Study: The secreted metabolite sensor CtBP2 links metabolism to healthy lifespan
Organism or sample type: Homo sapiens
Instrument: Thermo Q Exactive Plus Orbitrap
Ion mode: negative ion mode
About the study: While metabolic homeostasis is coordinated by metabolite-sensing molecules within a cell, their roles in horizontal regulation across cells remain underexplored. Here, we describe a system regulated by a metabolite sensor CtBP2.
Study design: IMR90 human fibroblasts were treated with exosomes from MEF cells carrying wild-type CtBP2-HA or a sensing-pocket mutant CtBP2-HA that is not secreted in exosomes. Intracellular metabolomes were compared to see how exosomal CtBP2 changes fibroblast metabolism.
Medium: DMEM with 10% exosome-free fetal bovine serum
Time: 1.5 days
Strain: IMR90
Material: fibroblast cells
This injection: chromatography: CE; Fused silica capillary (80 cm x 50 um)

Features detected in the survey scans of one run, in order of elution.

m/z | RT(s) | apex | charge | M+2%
98.974 | 869 | 1.3e4 | - | -
196.950 | 869 | 9.6e3 | - | -
176.936 | 870 | 7.5e4 | - | -
610.799 | 870 | 4.7e4 | - | -
392.904 | 870 | 5.8e3 | - | -
742.331 | 870 | 5.7e3 | - | -
555.994 | 870 | 5.2e3 | - | -
852.283 | 870 | 4.8e3 | - | -
390.900 | 870 | 1.5e5 | - | -
488.877 | 870 | 8.6e4 | - | -
586.854 | 870 | 5.1e4 | - | -
412.882 | 870 | 1.3e4 | - | -
806.753 | 870 | 7.8e3 | 1 | -
904.731 | 870 | 7.7e3 | - | -
782.808 | 870 | 6.1e3 | - | -
337.928 | 872 | 8.5e3 | - | -
288.940 | 872 | 3.1e4 | - | -
578.887 | 872 | 1.2e4 | - | -
498.921 | 872 | 1.1e4 | - | -
248.957 | 873 | 1.4e4 | - | -
174.947 | 874 | 5.2e4 | - | -
108.996 | 874 | 3.4e4 | - | -
418.955 | 874 | 7.6e3 | - | -
76.970 | 874 | 1.6e4 | - | -
98.974 | 874 | 8.2e3 | - | -
178.973 | 875 | 5.3e3 | - | -
338.988 | 875 | 1.6e4 | - | -
168.991 | 875 | 9.5e3 | - | -
75.562 | 876 | 2.2e4 | - | -
96.960 | 876 | 7.9e3 | - | -
94.981 | 877 | 4.7e4 | - | -
80.963 | 878 | 5.8e3 | - | -
108.996 | 879 | 3.6e4 | - | -
94.981 | 880 | 4.6e4 | - | -
76.970 | 880 | 2.0e4 | - | -
96.960 | 880 | 8.0e3 | - | -
555.994 | 880 | 5.4e3 | - | -
181.072 | 881 | 2.5e4 | - | -
98.974 | 881 | 8.6e3 | - | -
131.035 | 881 | 5.0e3 | - | -
